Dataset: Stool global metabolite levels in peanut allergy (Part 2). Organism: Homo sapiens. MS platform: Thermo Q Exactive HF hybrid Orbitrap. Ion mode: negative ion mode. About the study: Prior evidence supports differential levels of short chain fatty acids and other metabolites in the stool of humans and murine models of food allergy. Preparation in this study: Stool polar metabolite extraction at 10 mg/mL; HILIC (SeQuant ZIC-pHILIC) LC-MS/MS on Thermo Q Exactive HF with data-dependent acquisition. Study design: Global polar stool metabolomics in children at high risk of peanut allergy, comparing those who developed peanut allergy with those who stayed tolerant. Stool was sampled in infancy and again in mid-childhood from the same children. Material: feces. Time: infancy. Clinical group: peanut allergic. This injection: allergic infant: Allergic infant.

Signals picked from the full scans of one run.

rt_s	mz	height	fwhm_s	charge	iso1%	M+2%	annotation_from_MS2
644	165.040	1.7e6	15	1	3	-
648	188.056	4.6e6	17	-	-	-
648	163.061	4.4e5	17	1	4	-
652	203.056	9.0e5	14	1	5	-
652	242.051	4.4e5	18	1	7	-
652	405.151	3.8e5	14	1	17	-
654	112.987	2.3e6	16	1	2	-
654	298.114	1.8e6	9	1	7	-
654	101.023	4.6e5	20	-	-	-
656	118.050	2.3e7	15	1	3	-
656	233.030	9.6e6	18	1	6	1
657	353.183	2.4e6	19	1	11	1
659	154.061	1.7e6	14	1	3	-
660	163.073	8.4e5	14	-	-	-
660	130.050	4.1e5	12	1	2	-
662	195.051	2.5e6	13	1	3	-
662	202.035	1.3e6	21	1	4	-
663	173.045	2.8e6	17	1	4	-
663	218.067	1.9e6	14	1	5	-
665	161.045	7.4e6	17	1	4	1
666	165.019	2.9e6	14	1	6	-
666	257.003	5.6e5	7	-	-	-
671	193.035	8.0e5	17	1	6	-
671	257.004	7.8e5	8	1	11	-
672	257.078	1.0e8	16	1	11	1
672	88.039	2.0e7	15	1	2	-
672	515.163	8.7e6	9	1	16	2	C20H27N4O12-
672	128.034	4.8e6	14	-	-	-
672	279.060	9.5e5	12	1	10	-
672	256.070	7.9e5	14	-	-	-
672	239.067	5.0e5	16	1	11	-
672	255.063	4.6e5	14	-	-	-
672	258.076	4.2e5	11	-	-	-
674	245.078	7.5e5	13	1	11	-
677	257.002	6.0e5	8	-	-	-
677	473.168	5.2e5	14	1	19	-
677	257.151	5.2e5	9	-	-	-
679	146.045	4.3e6	12	1	3	-
680	382.092	4.6e5	11	1	12	-
680	398.131	4.3e5	14	1	17	-
681	188.056	1.5e7	14	1	5	1
681	501.148	1.4e6	9	1	18	4
683	242.992	6.3e5	13	-	-	-
685	249.022	3.7e5	11	-	-	-
686	124.006	2.3e7	17	1	1	3
688	368.077	1.7e6	13	1	9	3
688	243.130	1.2e6	11	1	8	-
690	243.062	1.3e8	17	1	10	1
690	199.072	6.2e5	16	-	-	-
691	487.132	7.5e6	13	1	13	2	C18H23N4O12-
691	265.044	1.1e6	14	1	10	-
691	244.060	5.7e5	17	-	-	-
691	161.056	4.0e5	18	-	-	-
693	187.108	4.9e5	14	1	11	-
701	84.008	8.6e5	174	-	-	-
703	418.183	1.2e6	15	1	15	2
703	173.093	5.2e5	13	1	7	-
703	93.033	3.7e5	47	1	6	-
704	152.059	9.5e5	11	-	-	-
704	128.034	9.1e5	14	-	-	-
705	146.045	3.1e7	14	1	5	-
705	243.098	1.1e6	15	-	-	-
705	168.027	7.3e5	14	1	5	-
705	462.092	6.9e5	14	1	13	-
707	231.062	9.4e5	13	1	5	-
707	174.081	4.4e5	7	-	-	-
709	177.040	7.9e5	24	-	-	-
709	213.051	4.5e5	13	1	8	-
710	130.050	5.6e5	13	-	-	-
710	173.998	5.5e5	9	1	7	-
712	174.040	6.0e7	14	1	6	1
714	121.027	1.1e6	12	-	-	-
714	186.040	6.5e5	14	1	7	-
714	174.000	3.8e5	11	1	10	-
715	102.055	1.3e7	17	1	2	-
715	131.034	8.7e6	15	1	2	-
721	132.029	5.0e7	15	1	4	1
721	265.057	6.6e6	13	1	6	1
721	137.040	8.1e5	12	-	-	-
721	154.012	7.9e5	15	1	2	-
721	371.157	5.6e5	12	1	17	-
722	148.033	7.9e5	13	1	17	-
724	132.002	5.5e5	11	-	-	-
725	159.029	7.8e6	23	1	3	-
725	74.024	9.1e5	15	-	-	-
725	156.030	5.4e5	12	-	-	-
729	161.045	1.4e7	13	1	5	1
729	104.034	7.7e6	15	1	1	-
730	173.009	1.1e6	10	1	4	-
731	217.083	4.8e5	15	1	7	-
734	247.093	4.3e5	13	1	9	-
735	229.046	1.1e6	14	-	-	-
737	257.078	5.7e5	5	-	-	-
738	174.088	2.3e6	12	1	4	-
738	117.041	1.0e6	7	1	9	-
738	188.056	7.0e5	15	1	6	-
739	73.028	3.1e6	7	-	-	-
739	257.103	6.2e5	12	1	9	-
741	116.995	1.8e6	4	1	5	-
742	330.094	3.7e5	12	1	16	-
743	117.018	1.6e8	13	1	5	1
743	147.029	4.3e7	15	1	4	1
743	175.024	2.1e6	13	1	4	-
743	129.018	1.8e6	13	1	3	-
743	99.008	1.3e6	12	1	2	-
745	147.062	4.0e5	11	-	-	-
746	117.041	2.1e6	8	1	4	-
748	116.995	1.4e6	5	1	6	-
751	191.019	6.1e6	13	1	4	1
754	114.055	1.0e6	145	-	-	-
754	177.040	4.5e5	18	1	6	-
754	242.114	4.2e5	13	1	9	-
759	173.009	6.0e5	13	1	5	-
759	167.997	5.9e5	11	-	-	-
764	145.013	2.5e6	14	1	3	-
764	101.023	4.9e5	14	-	-	-
765	160.024	6.6e5	13	1	3	-
765	190.035	3.9e5	13	1	4	-
777	103.003	1.1e7	15	1	2	-
784	503.162	1.9e6	30	1	16	4
784	133.041	5.7e5	5	-	-	-
787	202.119	6.6e5	16	1	6	-
790	133.042	9.9e5	18	3	14	-
792	133.013	1.0e8	14	1	5	1
792	115.003	4.3e6	14	1	2	-
807	203.067	5.8e5	11	1	5	-
810	179.056	5.3e5	14	1	4	-
824	176.020	3.8e5	10	1	3	-
825	189.051	4.1e5	13	1	3	-
833	117.018	5.7e5	5	1	1	-
838	199.969	2.0e6	16	1	2	5
846	665.215	9.4e5	38	1	23	6
847	335.158	6.2e6	18	1	11	1	C12H23N4O7-
847	469.204	8.7e5	16	1	16	3
855	375.116	5.0e5	15	1	10	-
861	307.151	1.6e7	17	1	13	1
861	145.097	2.4e6	17	1	3	-
861	217.119	1.8e6	17	1	5	-
861	203.103	7.9e5	17	1	6	-
862	615.310	7.0e5	13	1	24	5
862	370.147	4.1e5	21	-	-	-
864	168.981	8.0e5	11	1	2	3
872	210.124	4.0e6	33	1	8	-
880	224.140	1.3e6	28	1	7	-
890	88.987	1.2e6	17	1	1	-
897	96.959	1.3e7	14	1	0	5
897	138.970	1.7e6	9	1	1	-
899	194.927	1.3e6	8	-	-	-
899	118.941	5.0e5	15	-	-	-
903	191.019	2.3e6	10	1	4	1
903	143.118	6.5e5	24	1	3	-
921	175.024	2.4e7	16	1	6	1
921	157.013	1.4e6	15	1	3	-
928	74.993	4.4e5	169	-	-	-
997	74.993	4.6e5	46	-	-	-
1020	74.993	4.6e5	61	-	-	-
1030	136.076	2.4e6	61	-	-	-
1054	131.082	3.8e6	21	1	4	-
1059	252.146	4.6e5	38	-	-	-
1088	241.130	4.4e5	22	1	7	-
1110	173.129	8.9e5	20	1	4	-
1127	112.936	4.0e5	13	-	-	-
1157	145.097	6.4e6	20	1	5	-
1157	146.965	4.4e5	42	-	-	-
1218	173.104	1.2e6	27	1	4	-
1225	183.112	5.9e5	22	-	-	-
1332	74.993	5.4e5	314	-	-	-
1396	74.993	5.4e5	146	-	-	-
1578	166.957	2.8e6	29	1	1	1
1578	188.939	1.8e6	28	-	-	-
1578	162.959	1.5e6	25	-	-	-
1578	228.932	9.0e5	25	1	2	-
1578	400.868	3.7e5	36	-	-	-
1579	122.966	2.3e6	29	-	-	-
1579	184.967	1.5e6	27	1	1	1
1579	80.011	4.5e5	33	-	-	-
1580	100.984	8.1e6	43	1	0	-
1580	144.974	4.1e6	42	1	1	1
1664	138.941	8.0e5	36	1	6	-
1664	156.939	4.6e5	36	1	9	-
1665	72.969	1.6e6	16	-	-	-
1666	116.958	1.2e7	31	1	1	6
1666	154.915	1.2e6	22	1	1	-
1666	220.887	1.1e6	28	1	2	-
1666	162.947	8.4e5	27	-	-	-
1667	139.975	4.4e6	28	1	1	5
1667	198.905	3.7e6	24	1	2	11
1667	236.861	2.2e6	20	1	2	15
1669	160.949	1.2e7	30	-	-	-
1669	95.985	2.6e6	30	-	-	-
1669	182.931	1.3e6	38	1	1	5
1669	260.906	1.1e6	22	1	3	14
1669	298.861	3.9e5	20	-	-	-
1698	74.993	5.0e5	174	-	-	-
